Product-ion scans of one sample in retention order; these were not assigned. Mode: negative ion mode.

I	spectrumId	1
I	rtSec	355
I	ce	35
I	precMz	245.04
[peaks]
128.26 | 1970,
152.16 | 404,
160.29 | 1212,
176.46 | 202,
178.32 | 606,
180.35 | 5404,
184.58 | 909,
198.55 | 404,
204.38 | 10000,
216.42 | 4596,
224.42 | 3992,
226.41 | 303

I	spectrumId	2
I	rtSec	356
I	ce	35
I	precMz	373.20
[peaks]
191.67 | 1612,
208.17 | 711,
216.64 | 664,
228.52 | 4362,
248.37 | 2560,
256.40 | 664,
268.45 | 2274,
272.74 | 711,
276.67 | 1137,
278.57 | 1422,
282.62 | 5548,
304.50 | 2274,
306.28 | 806,
308.58 | 3174,
312.58 | 10000,
324.39 | 853,
326.60 | 2038,
332.49 | 6066,
352.41 | 5072,
352.91 | 853,
354.36 | 2702,
373.58 | 1042

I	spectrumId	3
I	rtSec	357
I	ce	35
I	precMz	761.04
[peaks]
314.45 | 2500,
336.44 | 2651,
368.40 | 3030,
372.23 | 2576,
396.60 | 2500,
412.31 | 3484,
418.48 | 2500,
424.24 | 3408,
428.35 | 2954,
496.47 | 4622,
516.51 | 3181,
534.49 | 2500,
550.56 | 2727,
556.58 | 4470,
576.73 | 2803,
596.51 | 2576,
616.61 | 3105,
620.50 | 4167,
680.84 | 3484,
700.62 | 2500,
720.70 | 5986,
760.76 | 10000

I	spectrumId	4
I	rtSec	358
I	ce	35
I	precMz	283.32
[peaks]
110.24 | 1857,
128.04 | 2142,
155.04 | 571,
176.22 | 571,
178.34 | 5713,
182.26 | 1142,
198.41 | 5288,
202.36 | 1999,
214.32 | 3428,
216.28 | 3141,
218.32 | 6855,
220.56 | 1714,
222.38 | 5569,
234.27 | 10000,
242.28 | 6855,
254.28 | 3858,
262.43 | 8566,
264.12 | 3572,
283.40 | 5288

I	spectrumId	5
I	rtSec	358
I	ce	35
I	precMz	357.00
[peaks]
180.38 | 1041,
186.76 | 1227,
198.41 | 929,
204.40 | 1858,
228.59 | 1488,
232.29 | 3681,
252.35 | 1041,
266.14 | 1821,
268.42 | 967,
273.36 | 1004,
276.36 | 1821,
288.45 | 892,
292.23 | 1227,
296.27 | 2492,
298.40 | 1189,
308.31 | 1265,
312.49 | 818,
316.47 | 10000,
318.20 | 669,
328.52 | 1562,
336.37 | 9186,
338.43 | 1450

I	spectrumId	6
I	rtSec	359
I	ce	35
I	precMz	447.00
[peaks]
244.08 | 3076,
254.54 | 2050,
262.52 | 4101,
263.90 | 2435,
282.39 | 5000,
302.35 | 4614,
316.41 | 1666,
318.48 | 3204,
322.35 | 5126,
326.16 | 7689,
340.45 | 2050,
342.73 | 5895,
346.40 | 3973,
358.55 | 5126,
360.61 | 3973,
366.40 | 8845,
382.38 | 2050,
386.53 | 5256,
402.54 | 2050,
406.43 | 3204,
426.45 | 10000,
428.48 | 2050

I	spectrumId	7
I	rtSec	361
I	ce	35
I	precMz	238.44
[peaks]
130.13 | 284,
132.25 | 803,
134.28 | 756,
148.15 | 113,
150.62 | 274,
154.38 | 2192,
155.06 | 76,
162.09 | 104,
166.52 | 359,
170.28 | 1407,
174.51 | 1473,
178.27 | 1086,
190.35 | 681,
191.45 | 368,
194.40 | 1144,
196.27 | 321,
198.31 | 2815,
218.45 | 3071,
222.21 | 227,
222.97 | 208,
238.39 | 10000

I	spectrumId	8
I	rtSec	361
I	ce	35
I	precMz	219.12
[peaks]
134.31 | 350,
154.23 | 1709,
156.49 | 1722,
170.32 | 363,
171.31 | 834,
172.43 | 10000,
198.45 | 781

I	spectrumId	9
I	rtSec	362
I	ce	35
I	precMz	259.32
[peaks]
120.08 | 834,
134.00 | 347,
138.16 | 556,
142.36 | 695,
154.29 | 7988,
156.38 | 3891,
174.33 | 7291,
178.50 | 556,
190.49 | 903,
192.15 | 417,
194.28 | 1320,
196.52 | 1736,
198.36 | 3334,
199.30 | 1459,
210.43 | 1667,
213.31 | 1042,
218.14 | 208,
218.52 | 1667,
238.28 | 10000,
240.46 | 347,
259.46 | 3542

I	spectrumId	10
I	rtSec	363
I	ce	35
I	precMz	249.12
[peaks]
116.20 | 2680,
117.90 | 942,
136.30 | 725,
144.03 | 1304,
164.30 | 6159,
172.39 | 725,
180.49 | 507,
182.28 | 1521,
183.04 | 362,
188.73 | 2101,
189.19 | 435,
200.38 | 725,
204.46 | 1450,
208.23 | 1739,
220.44 | 2390,
228.48 | 10000,
230.43 | 579,
249.31 | 3189

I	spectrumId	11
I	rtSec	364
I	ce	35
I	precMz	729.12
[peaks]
310.45 | 472,
312.12 | 495,
390.45 | 660,
396.52 | 637,
401.40 | 778,
440.48 | 613,
464.55 | 590,
488.40 | 495,
504.47 | 707,
524.54 | 1415,
526.37 | 495,
533.66 | 1038,
534.72 | 1014,
540.72 | 495,
564.76 | 1273,
565.78 | 1273,
566.53 | 495,
568.72 | 613,
602.65 | 566,
608.66 | 495,
688.67 | 2100,
729.01 | 10000

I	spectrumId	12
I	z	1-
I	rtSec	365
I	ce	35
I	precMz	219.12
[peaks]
132.13 | 303,
132.55 | 438,
136.19 | 269,
136.68 | 202,
154.15 | 3687,
155.37 | 1195,
156.40 | 4226,
170.29 | 252,
171.42 | 1212,
172.41 | 10000,
173.33 | 555,
178.34 | 421,
198.32 | 791

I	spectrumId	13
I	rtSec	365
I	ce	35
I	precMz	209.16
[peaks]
104.25 | 1368,
120.36 | 1462,
122.40 | 425,
142.10 | 472,
144.38 | 10000,
148.28 | 2500,
150.43 | 330,
160.23 | 660,
160.62 | 660,
162.27 | 566,
164.35 | 2452,
168.33 | 1604,
169.38 | 1132,
172.27 | 660,
180.37 | 2358,
188.29 | 3113

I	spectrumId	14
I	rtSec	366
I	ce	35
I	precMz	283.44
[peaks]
106.08 | 2068,
158.25 | 2530,
178.05 | 805,
178.51 | 2530,
180.18 | 919,
188.36 | 1610,
192.51 | 2068,
196.64 | 4481,
198.43 | 2300,
202.64 | 2414,
220.64 | 4828,
223.61 | 2642,
242.37 | 3793,
243.44 | 2874,
255.48 | 3449,
263.44 | 2414,
264.41 | 2184,
283.49 | 10000

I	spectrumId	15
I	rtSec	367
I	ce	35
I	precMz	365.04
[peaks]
166.48 | 1415,
196.45 | 1169,
200.30 | 1011,
212.08 | 1079,
220.45 | 1438,
240.19 | 1101,
260.52 | 1978,
274.35 | 1124,
278.24 | 989,
284.37 | 1415,
292.17 | 809,
296.56 | 1326,
300.51 | 1349,
304.50 | 7815,
306.23 | 1349,
316.38 | 1617,
318.60 | 1640,
320.88 | 1843,
324.41 | 7669,
336.46 | 1079,
344.44 | 10000,
346.45 | 1056

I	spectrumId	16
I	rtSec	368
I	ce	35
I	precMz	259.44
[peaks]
154.05 | 250,
155.36 | 851,
174.18 | 301,
198.28 | 284,
213.48 | 10000,
214.41 | 267,
238.35 | 234,
259.27 | 468

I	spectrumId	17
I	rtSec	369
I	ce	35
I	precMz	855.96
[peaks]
374.52 | 5356,
380.51 | 10000,
407.28 | 1428,
435.34 | 5713,
438.23 | 2142,
445.36 | 3926,
450.72 | 3213,
481.35 | 2856,
493.58 | 1428,
499.62 | 2142,
503.53 | 4641,
539.67 | 2500,
541.47 | 5356,
549.66 | 2142,
591.60 | 2142,
611.74 | 1786,
627.80 | 1786,
650.59 | 3213,
655.73 | 3572,
669.67 | 2500,
672.00 | 7144,
835.95 | 3213

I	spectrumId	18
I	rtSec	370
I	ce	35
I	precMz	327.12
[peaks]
174.81 | 342,
176.54 | 1059,
188.66 | 732,
190.44 | 1355,
191.34 | 249,
214.89 | 342,
228.55 | 2166,
229.53 | 358,
242.58 | 1261,
254.63 | 483,
262.21 | 747,
266.54 | 421,
282.58 | 10000,
283.82 | 498,
298.01 | 747,
306.55 | 1946,
308.31 | 234

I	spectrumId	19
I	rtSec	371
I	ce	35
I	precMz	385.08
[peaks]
182.37 | 1133,
188.29 | 1066,
216.36 | 1366,
232.30 | 966,
236.27 | 1333,
240.36 | 2232,
256.16 | 1000,
260.35 | 2166,
280.47 | 1632,
284.42 | 4597,
298.19 | 1599,
300.59 | 4765,
304.36 | 3766,
316.41 | 3066,
320.49 | 3198,
324.44 | 4963,
325.53 | 1366,
326.86 | 866,
338.69 | 866,
340.57 | 1333,
344.45 | 10000,
364.35 | 8163

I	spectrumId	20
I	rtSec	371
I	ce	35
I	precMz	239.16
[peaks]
132.13 | 1022,
134.67 | 1606,
136.53 | 1168,
150.51 | 1387,
154.41 | 7520,
155.27 | 3137,
168.26 | 1241,
170.08 | 511,
170.54 | 1898,
174.34 | 2190,
178.34 | 2263,
190.36 | 3648,
194.47 | 10000,
196.80 | 1022,
197.04 | 657,
198.43 | 5983,
200.45 | 2408,
218.35 | 5109,
219.06 | 657,
220.32 | 1168,
222.25 | 3064

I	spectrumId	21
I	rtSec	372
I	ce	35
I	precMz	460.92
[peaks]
224.37 | 1919,
230.32 | 1607,
276.43 | 2142,
308.52 | 1473,
316.44 | 4554,
318.37 | 1607,
334.53 | 1875,
336.49 | 2992,
356.35 | 2500,
357.83 | 1250,
358.55 | 2812,
360.47 | 1742,
372.60 | 1340,
374.37 | 1473,
376.32 | 2367,
378.27 | 1250,
380.41 | 4956,
399.67 | 10000,
400.45 | 4510,
414.64 | 3527,
420.35 | 4284,
440.44 | 4196

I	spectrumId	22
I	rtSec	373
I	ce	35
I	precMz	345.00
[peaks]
154.24 | 971,
171.46 | 640,
172.29 | 316,
196.36 | 4321,
238.45 | 10000,
256.48 | 253,
260.25 | 205,
284.36 | 458,
298.42 | 2054,
304.41 | 1130,
304.89 | 332,
324.43 | 1232,
345.36 | 213

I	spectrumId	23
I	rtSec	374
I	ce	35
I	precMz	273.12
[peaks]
120.50 | 1566,
138.38 | 1446,
140.27 | 2049,
142.37 | 1688,
150.19 | 1205,
162.33 | 2530,
168.25 | 6627,
170.48 | 4458,
180.30 | 2530,
184.18 | 1928,
188.31 | 2530,
190.20 | 3977,
192.27 | 6870,
197.46 | 1446,
204.33 | 2893,
208.18 | 3133,
212.55 | 4099,
226.51 | 10000,
232.38 | 7955,
232.84 | 1446,
234.08 | 3376,
252.27 | 9638

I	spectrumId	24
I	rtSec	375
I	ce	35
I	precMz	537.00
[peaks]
302.22 | 1909,
320.49 | 2363,
322.30 | 4363,
324.50 | 3635,
352.53 | 4546,
360.60 | 1364,
362.49 | 1455,
366.31 | 3000,
372.42 | 5273,
378.81 | 1727,
382.61 | 4272,
392.39 | 2363,
396.61 | 4546,
412.35 | 2091,
416.44 | 1637,
418.45 | 1909,
428.49 | 2273,
432.23 | 1727,
476.63 | 2455,
496.56 | 4182,
516.57 | 3728,
536.60 | 10000

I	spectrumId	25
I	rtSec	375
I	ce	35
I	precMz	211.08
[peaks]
136.34 | 1477,
138.37 | 2159,
140.28 | 1477,
142.35 | 3181,
146.36 | 1136,
150.50 | 3296,
154.35 | 1931,
154.86 | 227,
162.48 | 2500,
166.33 | 4546,
167.26 | 1931,
170.26 | 2500,
170.54 | 795,
182.43 | 909,
190.38 | 10000,
191.16 | 454,
211.46 | 682

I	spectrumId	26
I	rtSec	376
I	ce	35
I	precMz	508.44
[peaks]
282.57 | 10000,
284.25 | 559,
304.36 | 596,
306.33 | 451,
312.20 | 578,
316.47 | 523,
320.62 | 596,
324.40 | 433,
342.42 | 867,
344.59 | 794,
360.61 | 668,
380.50 | 740,
402.35 | 451,
404.46 | 487,
408.44 | 451,
426.49 | 578,
428.40 | 469,
448.52 | 505,
468.61 | 1409,
488.53 | 722,
490.37 | 451,
508.40 | 2455

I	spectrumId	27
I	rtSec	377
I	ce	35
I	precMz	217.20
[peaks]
104.36 | 1052,
110.27 | 1578,
112.33 | 1578,
114.14 | 263,
127.06 | 2500,
130.32 | 1184,
132.26 | 3552,
138.14 | 263,
148.19 | 986,
152.47 | 6312,
154.26 | 920,
156.34 | 6052,
168.23 | 1052,
170.31 | 1315,
171.48 | 1578,
174.63 | 986,
176.36 | 4276,
188.24 | 2039,
196.42 | 10000,
198.50 | 1710

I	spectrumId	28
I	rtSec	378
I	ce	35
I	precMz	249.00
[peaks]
116.32 | 1495,
134.33 | 787,
144.57 | 1259,
158.90 | 315,
160.31 | 629,
164.44 | 2439,
176.43 | 629,
180.37 | 2202,
182.52 | 2990,
184.79 | 551,
188.31 | 3778,
200.40 | 787,
204.47 | 4170,
208.48 | 4170,
220.30 | 866,
220.80 | 1181,
228.31 | 10000,
249.34 | 1181

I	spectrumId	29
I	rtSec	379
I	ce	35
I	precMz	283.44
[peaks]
128.39 | 1429,
156.14 | 806,
166.43 | 1465,
171.79 | 1319,
177.35 | 1759,
178.35 | 2454,
179.29 | 1942,
181.32 | 1759,
182.22 | 623,
198.25 | 1867,
199.41 | 1867,
202.45 | 2088,
217.97 | 660,
222.36 | 2454,
223.44 | 2272,
238.45 | 1612,
240.47 | 1684,
242.24 | 4579,
242.86 | 769,
262.37 | 3186,
264.50 | 4360,
283.36 | 10000

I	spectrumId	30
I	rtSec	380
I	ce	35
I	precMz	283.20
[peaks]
136.32 | 2857,
152.56 | 2679,
154.52 | 2500,
158.38 | 893,
160.77 | 1071,
166.53 | 2500,
176.49 | 1250,
178.25 | 8214,
194.37 | 3929,
195.34 | 2143,
202.63 | 1071,
214.42 | 3571,
216.40 | 5357,
222.41 | 2143,
222.89 | 2321,
238.86 | 714,
242.00 | 1429,
242.78 | 1964,
262.31 | 10000,
264.42 | 4286

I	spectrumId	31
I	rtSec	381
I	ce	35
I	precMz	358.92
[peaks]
186.42 | 2062,
190.40 | 878,
192.56 | 916,
210.32 | 725,
214.24 | 992,
222.49 | 840,
234.22 | 840,
250.34 | 764,
254.32 | 6069,
270.72 | 1374,
274.30 | 2328,
278.32 | 1909,
291.96 | 1031,
298.31 | 7328,
310.90 | 1069,
312.78 | 992,
314.62 | 725,
316.41 | 4161,
318.41 | 10000,
330.59 | 1412,
338.43 | 9161,
340.43 | 2443

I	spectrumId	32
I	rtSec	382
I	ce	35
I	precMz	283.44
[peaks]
138.43 | 1207,
147.24 | 862,
158.27 | 1407,
162.13 | 718,
178.45 | 2240,
184.42 | 603,
194.26 | 747,
194.88 | 690,
198.47 | 948,
202.44 | 690,
213.84 | 805,
215.52 | 1263,
216.29 | 1436,
220.23 | 2759,
222.54 | 1782,
238.51 | 1091,
240.11 | 1292,
242.15 | 1896,
243.49 | 1178,
262.31 | 833,
264.47 | 1005,
283.38 | 10000

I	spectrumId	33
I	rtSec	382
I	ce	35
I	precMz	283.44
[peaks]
128.22 | 3042,
158.33 | 1304,
168.42 | 2317,
180.28 | 724,
184.54 | 1304,
194.33 | 2029,
195.18 | 579,
198.14 | 724,
212.28 | 1159,
214.32 | 3478,
220.30 | 3333,
223.53 | 2464,
238.43 | 869,
239.34 | 1884,
254.45 | 869,
255.24 | 1739,
264.65 | 4783,
283.41 | 10000

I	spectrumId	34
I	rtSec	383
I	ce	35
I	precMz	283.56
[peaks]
159.35 | 722,
176.50 | 516,
177.19 | 619,
179.63 | 1546,
183.35 | 1546,
188.48 | 722,
193.23 | 1340,
198.24 | 773,
199.50 | 1031,
203.33 | 516,
213.41 | 979,
219.22 | 876,
220.06 | 773,
222.34 | 876,
223.33 | 1288,
224.01 | 1186,
236.65 | 2526,
237.51 | 567,
243.26 | 3352,
255.48 | 1083,
263.38 | 3764,
283.43 | 10000

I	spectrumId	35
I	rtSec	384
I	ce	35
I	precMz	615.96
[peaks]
213.44 | 2617,
282.60 | 2056,
298.08 | 4485,
316.67 | 2430,
340.45 | 2056,
359.52 | 3364,
363.47 | 4019,
371.53 | 2336,
377.76 | 2524,
387.31 | 2056,
391.55 | 1963,
401.22 | 2803,
411.54 | 1963,
435.43 | 2430,
441.55 | 1869,
449.51 | 2524,
451.57 | 3271,
495.47 | 3831,
535.63 | 3179,
575.56 | 2150,
595.45 | 2242,
615.71 | 10000

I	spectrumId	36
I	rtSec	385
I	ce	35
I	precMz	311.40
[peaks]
138.19 | 736,
166.51 | 1126,
181.23 | 779,
182.48 | 909,
198.87 | 866,
204.99 | 346,
206.84 | 1429,
222.35 | 1212,
227.16 | 346,
229.80 | 519,
230.81 | 519,
240.00 | 390,
248.26 | 563,
250.25 | 952,
266.83 | 390,
270.33 | 1126,
275.40 | 866,
290.55 | 1386,
291.15 | 822,
291.70 | 346,
292.42 | 1343,
311.56 | 10000

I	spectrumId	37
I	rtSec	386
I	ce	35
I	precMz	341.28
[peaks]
154.18 | 745,
188.44 | 276,
196.38 | 3543,
212.28 | 204,
216.27 | 1393,
226.61 | 288,
234.56 | 300,
236.36 | 2078,
238.42 | 10000,
254.45 | 372,
256.39 | 312,
260.33 | 420,
276.23 | 564,
280.42 | 5260,
292.32 | 216,
300.44 | 2198,
312.48 | 252,
320.39 | 1945

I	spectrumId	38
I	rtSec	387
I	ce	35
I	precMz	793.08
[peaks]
312.83 | 5347,
320.34 | 4187,
380.70 | 3721,
418.59 | 4187,
420.44 | 4187,
434.34 | 3721,
452.46 | 5117,
460.44 | 6978,
474.72 | 4187,
518.34 | 3721,
520.54 | 10000,
528.71 | 3721,
534.17 | 6978,
540.96 | 4187,
550.67 | 4419,
588.63 | 8604,
608.82 | 4419,
692.63 | 6743,
704.80 | 4651,
752.68 | 6743,
772.90 | 7676,
792.74 | 7905

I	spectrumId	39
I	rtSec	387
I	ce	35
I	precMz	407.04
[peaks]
212.22 | 1615,
220.32 | 1571,
274.20 | 3448,
282.34 | 2270,
292.31 | 3973,
298.42 | 1834,
299.58 | 1485,
302.47 | 6462,
304.33 | 1702,
306.43 | 2401,
310.35 | 5019,
318.42 | 4672,
320.22 | 1571,
322.54 | 1834,
326.39 | 5370,
338.38 | 4672,
340.11 | 1834,
346.41 | 10000,
362.51 | 1877,
366.46 | 9907,
386.44 | 9861,
388.44 | 3231

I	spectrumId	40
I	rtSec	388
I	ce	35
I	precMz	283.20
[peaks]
108.36 | 2406,
132.05 | 2029,
138.60 | 2481,
156.14 | 1128,
158.45 | 3233,
159.98 | 752,
170.21 | 1203,
178.24 | 3007,
194.57 | 7964,
196.32 | 2481,
198.50 | 6540,
199.25 | 752,
211.13 | 451,
214.28 | 2554,
216.46 | 3533,
222.30 | 7213,
234.49 | 3082,
238.42 | 2932,
242.39 | 8189,
254.28 | 602,
262.53 | 10000,
264.67 | 3007

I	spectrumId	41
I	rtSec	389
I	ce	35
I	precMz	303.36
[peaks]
154.42 | 506,
162.55 | 217,
176.48 | 372,
190.62 | 237,
196.43 | 1394,
204.66 | 2675,
216.36 | 330,
238.21 | 330,
258.63 | 10000,
266.55 | 362,
284.59 | 795

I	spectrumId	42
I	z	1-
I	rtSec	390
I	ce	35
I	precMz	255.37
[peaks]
104.20 | 4251,
110.42 | 5999,
132.21 | 4501,
138.36 | 2999,
139.77 | 1751,
142.20 | 2999,
150.24 | 5250,
164.43 | 2750,
166.38 | 7503,
186.52 | 3751,
194.37 | 7503,
210.41 | 1500,
214.32 | 10000,
236.40 | 5499,
255.64 | 3502

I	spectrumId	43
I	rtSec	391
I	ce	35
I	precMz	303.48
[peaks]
154.26 | 543,
196.33 | 397,
197.21 | 376,
199.21 | 230,
204.60 | 3154,
216.60 | 271,
258.62 | 10000,
266.48 | 606,
284.52 | 1002,
300.72 | 251,
303.85 | 1420

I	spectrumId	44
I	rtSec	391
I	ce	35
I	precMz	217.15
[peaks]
112.42 | 4035,
128.37 | 844,
132.24 | 1746,
134.52 | 2170,
146.44 | 542,
148.41 | 1024,
152.15 | 361,
152.62 | 3192,
154.36 | 2348,
155.18 | 3012,
156.32 | 10000,
157.37 | 1085,
166.18 | 964,
168.38 | 2469,
171.18 | 964,
175.82 | 602,
176.48 | 2288,
188.38 | 1506,
196.39 | 9392,
197.01 | 2170,
198.29 | 4277

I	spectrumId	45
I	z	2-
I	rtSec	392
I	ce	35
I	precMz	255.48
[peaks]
124.35 | 426,
143.22 | 1277,
144.71 | 1649,
152.21 | 957,
155.23 | 957,
158.22 | 532,
164.31 | 479,
166.45 | 798,
167.31 | 798,
170.31 | 1596,
171.45 | 851,
186.36 | 2074,
190.54 | 745,
192.41 | 479,
194.23 | 904,
198.63 | 798,
210.55 | 691,
214.62 | 1011,
235.40 | 1809,
235.94 | 532,
236.99 | 2021,
255.38 | 10000

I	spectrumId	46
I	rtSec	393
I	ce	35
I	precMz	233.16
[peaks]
120.14 | 682,
130.02 | 303,
147.87 | 606,
148.59 | 1516,
152.42 | 2424,
165.25 | 3938,
168.35 | 2424,
172.30 | 4699,
186.45 | 6439,
188.32 | 1288,
192.30 | 1742,
204.28 | 3865,
212.34 | 7273,
214.29 | 10000

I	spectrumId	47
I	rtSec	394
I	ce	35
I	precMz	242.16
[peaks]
116.34 | 515,
122.18 | 319,
132.35 | 893,
133.35 | 835,
137.39 | 247,
155.39 | 537,
157.29 | 370,
173.60 | 305,
174.20 | 218,
180.50 | 10000,
181.54 | 726,
196.50 | 239,
197.47 | 1023,
221.46 | 443,
223.44 | 559,
224.47 | 486

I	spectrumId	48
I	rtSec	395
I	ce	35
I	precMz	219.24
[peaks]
154.30 | 4983,
156.44 | 715,
171.55 | 1400,
172.38 | 10000,
198.30 | 216

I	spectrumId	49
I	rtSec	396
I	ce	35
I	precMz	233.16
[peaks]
118.44 | 610,
120.30 | 1085,
148.21 | 1288,
168.29 | 983,
172.22 | 1357,
186.40 | 2442,
188.38 | 475,
192.22 | 1662,
204.23 | 271,
204.69 | 949,
212.41 | 2576,
214.33 | 10000

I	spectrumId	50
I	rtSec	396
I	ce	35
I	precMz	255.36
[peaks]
103.81 | 2374,
152.37 | 4408,
155.13 | 508,
158.39 | 4236,
164.31 | 2374,
170.29 | 10000,
171.27 | 2204,
182.42 | 3052,
186.47 | 2374,
190.62 | 3052,
192.12 | 2543,
194.42 | 4236,
195.02 | 848,
196.08 | 2034,
208.43 | 4748,
210.52 | 7969,
214.35 | 2712,
215.00 | 848,
233.82 | 1017,
234.28 | 3052,
236.65 | 5932,
255.62 | 6951

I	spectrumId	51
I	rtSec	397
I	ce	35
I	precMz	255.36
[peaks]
141.94 | 1023,
148.32 | 2361,
150.24 | 2361,
152.22 | 7086,
153.21 | 2835,
154.20 | 2835,
166.43 | 2757,
170.19 | 10000,
171.32 | 1496,
186.18 | 1732,
190.33 | 2442,
192.48 | 3624,
194.42 | 5435,
195.46 | 1732,
206.21 | 1969,
207.89 | 945,
211.43 | 2597,
214.41 | 5435,
215.04 | 2678,
226.47 | 2912,
234.32 | 4408,
255.51 | 2127

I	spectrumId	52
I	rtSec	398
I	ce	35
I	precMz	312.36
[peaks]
208.30 | 459,
229.43 | 714,
248.74 | 408,
253.56 | 612,
272.63 | 2042,
275.55 | 1174,
291.47 | 714,
292.29 | 459,
294.19 | 510,
312.54 | 10000

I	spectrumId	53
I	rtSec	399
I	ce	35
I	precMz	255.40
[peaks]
104.14 | 948,
142.33 | 5680,
150.26 | 2156,
152.34 | 2450,
155.59 | 2678,
166.20 | 3071,
170.30 | 10000,
171.15 | 1535,
173.21 | 816,
190.32 | 1796,
191.16 | 1078,
192.38 | 1993,
194.39 | 4834,
195.21 | 3037,
206.45 | 1829,
208.42 | 1699,
210.49 | 4967,
213.00 | 882,
214.44 | 5714,
234.47 | 4573,
236.58 | 2156,
255.51 | 9311

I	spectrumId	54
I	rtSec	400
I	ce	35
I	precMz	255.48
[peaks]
128.51 | 1325,
132.20 | 1686,
143.40 | 1084,
146.44 | 1204,
151.92 | 1445,
164.37 | 1686,
170.40 | 1807,
171.57 | 964,
193.54 | 482,
195.49 | 1927,
204.26 | 482,
214.19 | 1807,
255.50 | 10000

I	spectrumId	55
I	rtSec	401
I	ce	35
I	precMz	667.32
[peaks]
254.57 | 10000,
255.66 | 712,
428.61 | 482,
667.15 | 2478

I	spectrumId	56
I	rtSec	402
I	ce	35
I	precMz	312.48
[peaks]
208.36 | 3844,
244.39 | 10000,
267.99 | 2307,
274.36 | 3844,
276.12 | 9230,
312.62 | 8459

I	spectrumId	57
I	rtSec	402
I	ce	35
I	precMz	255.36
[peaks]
142.47 | 3761,
150.26 | 1559,
152.09 | 2017,
152.88 | 1100,
155.14 | 917,
158.64 | 1468,
164.64 | 1468,
166.68 | 1834,
170.35 | 10000,
174.35 | 2935,
182.88 | 1100,
186.60 | 1468,
190.27 | 3943,
192.78 | 550,
194.49 | 6053,
204.36 | 2750,
210.25 | 3210,
211.20 | 1468,
214.63 | 9176,
216.52 | 1192,
227.53 | 1651,
234.37 | 3668

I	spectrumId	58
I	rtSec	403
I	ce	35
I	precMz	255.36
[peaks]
104.42 | 2718,
142.37 | 2559,
146.41 | 3119,
152.29 | 8312,
158.16 | 719,
164.49 | 3039,
166.45 | 2397,
170.26 | 9513,
171.22 | 2479,
178.68 | 3359,
190.45 | 4639,
193.08 | 1919,
194.23 | 3197,
196.85 | 5596,
206.52 | 3039,
210.39 | 4238,
214.03 | 559,
214.47 | 2718,
215.15 | 1039,
234.45 | 10000,
236.36 | 3837,
255.46 | 4719

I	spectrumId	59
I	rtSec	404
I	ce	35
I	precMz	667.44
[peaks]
254.59 | 10000,
428.60 | 411,
667.19 | 3008

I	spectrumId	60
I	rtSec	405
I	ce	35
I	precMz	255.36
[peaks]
170.28 | 4412,
255.51 | 10000

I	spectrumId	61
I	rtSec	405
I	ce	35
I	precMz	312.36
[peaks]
160.20 | 1429,
170.07 | 1250,
180.11 | 3395,
187.34 | 2858,
208.22 | 5360,
208.79 | 5184,
223.05 | 1429,
224.08 | 893,
249.44 | 3573,
250.00 | 893,
252.32 | 7506,
267.39 | 2858,
268.08 | 3218,
271.32 | 2322,
272.43 | 10000,
273.78 | 357,
275.67 | 3573,
276.16 | 536,
278.16 | 1429,
292.55 | 6435

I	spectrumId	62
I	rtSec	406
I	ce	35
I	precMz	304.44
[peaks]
152.11 | 447,
156.14 | 670,
160.13 | 268,
180.57 | 1250,
192.26 | 1877,
196.44 | 1340,
197.62 | 1206,
199.19 | 581,
220.41 | 1653,
222.92 | 223,
224.19 | 134,
244.58 | 1921,
264.33 | 1965,
284.51 | 1161,
304.60 | 10000

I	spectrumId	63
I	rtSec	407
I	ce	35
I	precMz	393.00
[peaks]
172.36 | 1883,
203.28 | 879,
216.53 | 1465,
230.42 | 1589,
240.91 | 1966,
248.40 | 2510,
268.42 | 1423,
288.34 | 1841,
290.26 | 962,
304.46 | 2216,
308.93 | 3179,
312.43 | 6821,
313.49 | 1004,
324.50 | 1381,
328.30 | 1966,
332.47 | 5607,
344.42 | 1507,
346.59 | 2258,
348.49 | 2342,
352.49 | 10000,
372.37 | 9792,
374.37 | 2594

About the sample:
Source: Mus musculus
Instrument: ABI Sciex 5500 QTrap
Time: embryonic day 18.5
Material: embryonic eye lens
Method: EMS with IDA, negative mode, C18
Genotype: wild type
Sample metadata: sample source: Eye lens tissue; chromatography: Reversed phase; Thermo Accucore C18 (100 x 4.6mm, 2um)
Title: Deficiency in glutathione peroxidase 4 (GPX4) results in abnormal lens development and newborn cataract
